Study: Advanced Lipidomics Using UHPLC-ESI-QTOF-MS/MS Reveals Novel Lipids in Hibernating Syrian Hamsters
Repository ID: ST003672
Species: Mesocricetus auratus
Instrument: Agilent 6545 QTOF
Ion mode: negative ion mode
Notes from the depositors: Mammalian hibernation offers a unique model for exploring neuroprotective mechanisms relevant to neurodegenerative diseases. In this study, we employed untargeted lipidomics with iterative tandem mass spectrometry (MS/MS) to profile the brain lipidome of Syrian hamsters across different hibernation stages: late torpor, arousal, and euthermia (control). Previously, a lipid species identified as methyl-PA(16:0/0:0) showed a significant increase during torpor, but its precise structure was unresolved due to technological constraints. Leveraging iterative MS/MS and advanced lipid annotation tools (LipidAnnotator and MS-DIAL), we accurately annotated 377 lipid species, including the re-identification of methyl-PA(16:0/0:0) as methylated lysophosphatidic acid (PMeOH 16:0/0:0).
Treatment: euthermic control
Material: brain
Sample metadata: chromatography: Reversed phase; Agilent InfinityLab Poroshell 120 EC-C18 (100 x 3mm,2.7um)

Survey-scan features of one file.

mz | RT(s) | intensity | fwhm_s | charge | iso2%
1138.853 | 719 | 2.5e3 | 3 | 1 | 95
1152.867 | 719 | 2.2e3 | 3 | 1 | -
1132.896 | 719 | 1.5e3 | 2 | - | -
673.540 | 719 | 1.4e3 | 2 | - | -
700.585 | 719 | 1.1e3 | 2 | - | -
972.646 | 719 | 6.0e3 | 3 | 1 | -
944.613 | 719 | 5.8e3 | 2 | 1 | 28
880.602 | 719 | 5.1e3 | 5 | 1 | 33
765.624 | 719 | 3.9e3 | 6 | 1 | -
981.705 | 719 | 3.7e3 | 3 | - | -
1052.767 | 719 | 3.6e3 | 3 | 1 | -
896.684 | 719 | 3.1e3 | 3 | - | -
883.610 | 719 | 3.0e3 | 3 | 1 | -
1096.934 | 719 | 3.0e3 | 2 | 1 | -
1068.904 | 719 | 2.0e3 | 2 | - | -
1090.853 | 719 | 2.0e3 | 2 | - | -
998.657 | 719 | 1.9e3 | 2 | - | -
1124.836 | 719 | 1.8e3 | 2 | - | -
911.647 | 719 | 1.6e3 | 3 | 1 | -
930.688 | 719 | 1.6e3 | 4 | - | -
962.607 | 719 | 1.5e3 | 3 | - | -
906.597 | 719 | 1.3e3 | 3 | - | -
1036.693 | 720 | 7.9e3 | 4 | 1 | -
852.692 | 720 | 7.2e3 | 3 | 1 | -
855.656 | 720 | 6.5e3 | 4 | 1 | -
805.595 | 720 | 4.8e3 | 4 | - | -
976.668 | 720 | 4.6e3 | 3 | 1 | -
481.425 | 720 | 4.2e3 | 19 | - | -
982.674 | 720 | 4.0e3 | 6 | 1 | 35
1058.671 | 720 | 3.7e3 | 3 | 1 | -
824.579 | 720 | 2.9e3 | 4 | 1 | -
1038.663 | 720 | 2.6e3 | 6 | 1 | -
495.441 | 720 | 2.1e3 | 21 | - | -
523.472 | 720 | 1.6e3 | 32 | - | -
1062.704 | 720 | 1.6e3 | 2 | - | -
976.735 | 720 | 4.0e3 | 2 | 1 | -
695.546 | 720 | 3.4e3 | 18 | - | -
970.616 | 720 | 3.0e3 | 3 | 1 | -
983.018 | 720 | 2.8e3 | 13 | - | -
667.515 | 720 | 2.2e3 | 30 | 1 | -
913.708 | 720 | 1.5e3 | 3 | - | -
888.609 | 721 | 6.9e3 | 3 | 1 | 40
824.613 | 721 | 3.7e3 | 5 | - | -
467.409 | 721 | 3.3e3 | 14 | - | -
594.581 | 721 | 2.6e3 | 3 | - | -
509.456 | 721 | 1.9e3 | 28 | - | -
579.533 | 721 | 1.3e3 | 4 | - | -
683.594 | 721 | 5.5e3 | 3 | 1 | -
1056.691 | 721 | 5.3e3 | 3 | 1 | -
892.603 | 721 | 4.4e3 | 5 | 1 | -
353.341 | 721 | 4.2e3 | 14 | - | -
1094.952 | 721 | 3.5e3 | 2 | 1 | -
630.559 | 721 | 3.3e3 | 3 | - | -
974.685 | 721 | 3.2e3 | 3 | 1 | -
893.686 | 721 | 3.1e3 | 4 | - | -
709.565 | 721 | 2.9e3 | 8 | - | -
681.529 | 721 | 2.8e3 | 8 | 1 | -
1066.921 | 721 | 2.7e3 | 2 | 1 | -
1136.872 | 721 | 2.2e3 | 2 | - | -
1102.888 | 721 | 2.1e3 | 2 | 1 | -
1088.873 | 721 | 2.1e3 | 3 | 1 | -
916.618 | 721 | 2.0e3 | 2 | - | -
1122.857 | 721 | 1.8e3 | 2 | - | -
907.659 | 721 | 1.5e3 | 3 | - | -
864.580 | 721 | 1.3e3 | 3 | - | -
1030.774 | 721 | 1.3e3 | 2 | - | -
667.550 | 722 | 8.4e3 | 3 | - | -
621.472 | 722 | 5.8e3 | 16 | - | -
898.662 | 722 | 5.7e3 | 3 | 1 | -
734.592 | 722 | 3.0e3 | 3 | 1 | -
656.574 | 722 | 2.6e3 | 3 | - | -
1008.694 | 722 | 2.5e3 | 3 | 1 | -
423.297 | 722 | 1.7e3 | 106 | - | -
1138.693 | 722 | 1.7e3 | 2 | - | -
754.655 | 722 | 1.6e3 | 2 | - | -
713.433 | 722 | 1.3e3 | 12 | - | -
171.138 | 722 | 1.3e3 | 6 | - | -
809.582 | 722 | 1.2e3 | 8 | - | -
212.062 | 722 | 1.0e3 | 6 | - | -
949.595 | 722 | 1.0e3 | 3 | - | -
984.741 | 722 | 5.4e3 | 3 | 1 | -
605.477 | 722 | 2.3e3 | 14 | - | -
794.601 | 722 | 1.5e3 | 4 | - | -
288.029 | 722 | 1.4e3 | 64 | - | -
521.274 | 722 | 1.3e3 | 3 | - | -
419.238 | 722 | 1.2e3 | 4 | - | -
727.619 | 723 | 6.8e3 | 3 | 1 | 17
632.597 | 723 | 4.8e3 | 4 | 1 | -
964.706 | 723 | 4.0e3 | 3 | 1 | -
998.748 | 723 | 3.3e3 | 3 | 1 | -
936.675 | 723 | 3.1e3 | 2 | 1 | -
978.749 | 723 | 2.4e3 | 4 | 1 | -
821.594 | 723 | 2.4e3 | 3 | - | -
693.568 | 723 | 2.3e3 | 4 | - | -
823.595 | 723 | 1.6e3 | 2 | - | -
792.581 | 723 | 1.5e3 | 2 | - | -
797.562 | 723 | 1.4e3 | 50 | - | -
157.122 | 723 | 1.3e3 | 67 | - | -
832.642 | 723 | 8.6e3 | 2 | 1 | 39
668.574 | 723 | 8.5e3 | 2 | - | -
